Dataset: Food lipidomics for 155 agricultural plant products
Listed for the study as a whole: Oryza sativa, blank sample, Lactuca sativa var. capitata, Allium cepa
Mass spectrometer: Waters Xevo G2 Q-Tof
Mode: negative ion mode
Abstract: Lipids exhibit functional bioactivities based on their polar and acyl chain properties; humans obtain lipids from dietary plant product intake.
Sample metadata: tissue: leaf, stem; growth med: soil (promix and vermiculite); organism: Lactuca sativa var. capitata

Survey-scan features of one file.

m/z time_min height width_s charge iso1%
182.9234 1.23 3.2e2 3 - -
252.9965 1.23 2.3e2 2 - -
722.3769 1.23 3.2e2 3 - -
341.0492 1.23 2.8e2 3 - -
182.9183 1.23 2.1e2 3 - -
299.0037 1.24 1.6e2 2 - -
738.3621 1.24 2.1e2 4 - -
210.8961 1.24 1.7e2 3 - -
141.8671 1.25 5.8e2 4 - -
143.8677 1.25 4.5e2 1 - -
134.8645 1.25 3.6e2 6 - -
221.8462 1.25 1.9e2 4 - -
675.3690 1.26 5.8e2 2 - -
106.0415 1.26 2.7e2 1 - -
144.8789 1.27 3.4e2 2 - -
723.3842 1.27 1.8e2 2 - -
109.0397 1.27 6.0e2 4 - -
132.8685 1.27 2.8e2 4 - -
313.1666 1.27 2.0e2 3 - -
312.1711 1.28 6.7e2 4 - -
322.7169 1.28 3.9e2 2 - -
711.3378 1.28 2.7e2 2 - -
189.8591 1.28 5.0e2 7 - -
137.0351 1.28 1.5e2 2 - -
182.9204 1.29 3.6e2 2 - -
219.8460 1.29 4.2e2 4 - -
261.8920 1.29 1.9e2 1 - -
187.8618 1.30 5.9e2 12 - -
313.1727 1.30 2.7e2 3 - -
341.0504 1.30 1.7e2 4 - -
221.8431 1.30 4.1e2 2 - -
120.0552 1.30 1.6e2 2 - -
182.8401 1.31 1.7e2 3 - -
143.8657 1.31 2.5e2 3 - -
170.8799 1.31 2.2e2 1 - -
162.8406 1.32 4.6e2 9 - -
194.0835 1.32 1.4e2 3 - -
141.8720 1.32 4.0e2 3 - -
132.8648 1.32 2.3e2 3 - -
253.0016 1.33 3.1e2 2 - -
180.9227 1.33 2.6e2 1 - -
134.8644 1.34 2.7e2 8 - -
164.8390 1.34 2.6e2 2 - -
125.0351 1.34 1.7e2 2 - -
106.0444 1.34 1.5e2 1 - -
206.9719 1.34 4.4e2 4 - -
146.9371 1.34 2.2e2 1 - -
160.8430 1.36 5.1e2 9 - -
341.0454 1.36 2.0e2 4 - -
675.3714 1.36 3.3e2 2 - -
102.9475 1.36 1.7e2 1 - -
210.9502 1.37 5.6e2 7 - -
180.9198 1.37 3.6e2 2 - -
738.3621 1.37 1.5e2 3 - -
144.8792 1.38 3.3e2 4 - -
320.7149 1.38 3.1e2 3 - -
146.9399 1.38 1.8e2 2 - -
160.8395 1.39 4.5e2 3 - -
221.8405 1.39 2.5e2 1 - -
143.8636 1.39 3.7e2 2 - -
474.2559 1.40 2.2e2 4 - -
182.9215 1.40 4.6e2 7 - -
210.9490 1.41 6.5e2 5 - -
137.0090 1.41 2.1e2 7 - -
325.1908 1.42 3.2e2 4 - -
252.9968 1.42 1.9e2 4 - -
197.8094 1.42 1.8e2 3 - -
322.7177 1.42 1.5e2 2 - -
162.8396 1.43 5.2e2 6 - -
322.7113 1.43 2.5e2 2 - -
132.8678 1.43 4.0e2 2 - -
180.9269 1.43 3.4e2 7 - -
221.8420 1.43 2.2e2 3 - -
168.8823 1.44 4.6e2 4 - -
189.8492 1.44 3.4e2 1 - -
299.0039 1.44 3.1e2 2 - -
124.0515 1.45 2.1e2 2 - -
326.1799 1.45 2.1e2 1 - -
178.9815 1.45 1.8e2 4 - -
144.8809 1.46 2.3e2 2 - -
320.7196 1.46 2.0e2 3 - -
206.9727 1.47 3.0e2 4 - -
293.1846 1.47 3.2e2 3 - -
107.0230 1.47 1.9e2 2 - -
295.2259 1.47 1.7e2 1 - -
514.3093 1.49 4.7e2 3 - -
197.8073 1.49 2.8e2 2 - -
199.8074 1.49 2.0e2 3 - -
576.3008 1.50 3.5e2 3 - -
451.0580 1.50 2.5e2 2 - -
134.8654 1.50 4.2e2 2 - -
839.5037 1.50 3.8e2 2 - -
723.3926 1.50 2.5e2 2 - -
561.3212 1.51 4.5e2 1 - -
320.7190 1.51 3.0e2 2 - -
277.2170 1.51 2.3e2 4 - -
187.8605 1.52 6.7e2 5 - -
550.2951 1.52 3.1e2 3 - -
221.8428 1.52 2.4e2 3 - -
180.9222 1.52 4.2e2 8 - -
162.8378 1.52 3.0e2 2 - -
134.0382 1.52 1.8e2 2 - -
132.8641 1.53 3.3e2 1 - -
322.7122 1.53 2.7e2 3 - -
109.0405 1.53 5.4e2 4 - -
839.4930 1.53 3.8e2 2 - -
341.0487 1.53 3.6e2 2 - -
677.3715 1.54 1.6e2 2 - -
320.7245 1.54 3.6e2 1 - -
164.8339 1.54 1.7e2 1 - -
724.3778 1.54 1.6e2 2 - -
708.4066 1.55 1.5e2 2 - -
187.8626 1.55 5.3e2 5 - -
137.0081 1.55 1.8e2 2 - -
141.8643 1.55 3.0e2 3 - -
723.3808 1.55 2.2e2 2 - -
322.7173 1.55 2.2e2 4 - -
136.8651 1.56 1.9e2 2 - -
157.0484 1.56 1.8e2 3 - -
326.1874 1.56 5.3e2 2 - -
180.9261 1.56 3.8e2 3 - -
561.3163 1.57 4.4e2 2 - -
219.8424 1.57 3.0e2 3 - -
341.0481 1.57 1.9e2 3 - -
210.9501 1.58 4.4e2 3 - -
613.2337 1.58 2.4e2 4 - -
514.3184 1.58 4.6e2 2 - -
144.8814 1.58 3.5e2 3 - -
184.9556 1.58 1.5e2 2 - -
160.8420 1.58 6.4e2 5 - -
576.3007 1.58 6.0e2 4 - -
214.8794 1.58 2.2e2 3 - -
277.2219 1.59 4.7e2 1 - -
164.8394 1.59 2.2e2 5 - -
576.3089 1.60 5.4e2 2 - -
550.2913 1.60 5.4e2 2 - -
476.2779 1.60 5.7e2 7 - -
182.9230 1.60 3.7e2 1 - -
252.9961 1.60 2.6e2 2 - -
561.3304 1.61 2.6e2 4 - -
341.0506 1.61 1.9e2 2 - -
206.9709 1.61 1.7e2 4 - -
197.8076 1.61 1.7e2 2 - -
514.3135 1.62 2.3e2 2 - -
298.9978 1.62 1.9e2 2 - -
106.0417 1.62 2.6e2 1 - -
276.7390 1.62 2.3e2 1 - -
168.8875 1.63 1.9e2 3 - -
228.9824 1.63 1.9e2 2 - -
277.2228 1.63 1.7e2 2 - -
671.4800 1.63 1.4e2 3 - -
339.2015 1.63 3.6e2 1 - -
182.9177 1.63 1.7e2 2 - -
477.2817 1.63 1.5e2 2 - -
143.8644 1.64 4.4e2 3 - -
513.2996 1.64 6.6e2 2 - -
187.8591 1.64 6.3e2 4 - -
666.0590 1.65 5.4e2 3 1 35
339.2046 1.66 3.9e2 2 - -
324.7104 1.66 1.5e2 2 - -
141.8689 1.67 5.0e2 3 - -
164.8349 1.67 2.5e2 2 - -
132.8659 1.67 1.9e2 2 - -
143.8630 1.68 3.0e2 1 - -
102.9478 1.68 1.6e2 3 - -
144.8801 1.68 2.2e2 6 - -
182.9230 1.69 2.9e2 3 - -
252.9971 1.69 2.2e2 2 - -
564.3372 1.69 5.2e2 2 - -
214.8812 1.69 3.8e2 2 - -
137.0142 1.69 2.4e2 2 - -
221.8410 1.69 2.4e2 6 - -
162.8340 1.70 4.5e2 3 - -
189.8598 1.70 4.0e2 3 - -
195.8172 1.70 1.9e2 3 - -
210.9511 1.70 3.1e2 3 - -
180.9205 1.71 3.7e2 2 - -
320.7181 1.72 2.5e2 8 - -
476.2849 1.73 6.3e2 3 - -
219.8477 1.73 4.7e2 2 - -
564.3272 1.73 2.3e2 3 - -
148.0547 1.73 2.0e2 6 - -
436.0279 1.74 3.2e2 5 - -
670.2525 1.76 4.0e2 3 - -
660.3040 1.76 3.2e2 4 - -
189.8578 1.76 3.2e2 8 - -
761.1595 1.76 1.9e2 4 - -
322.7117 1.76 1.8e2 6 - -
130.0428 1.76 1.5e2 8 - -
417.1183 1.78 4.8e2 6 - -
197.8078 1.78 2.4e2 6 - -
671.4628 1.78 1.9e2 7 - -
608.3333 1.80 1.5e2 4 - -
164.8378 1.84 2.1e2 4 - -
164.8432 1.85 2.0e2 5 - -
144.8862 1.85 3.1e2 2 - -
699.3721 1.85 3.0e2 3 - -
180.9254 1.86 3.2e2 6 - -
143.8647 1.86 3.1e2 9 - -
613.2341 1.87 4.4e2 1 1 50
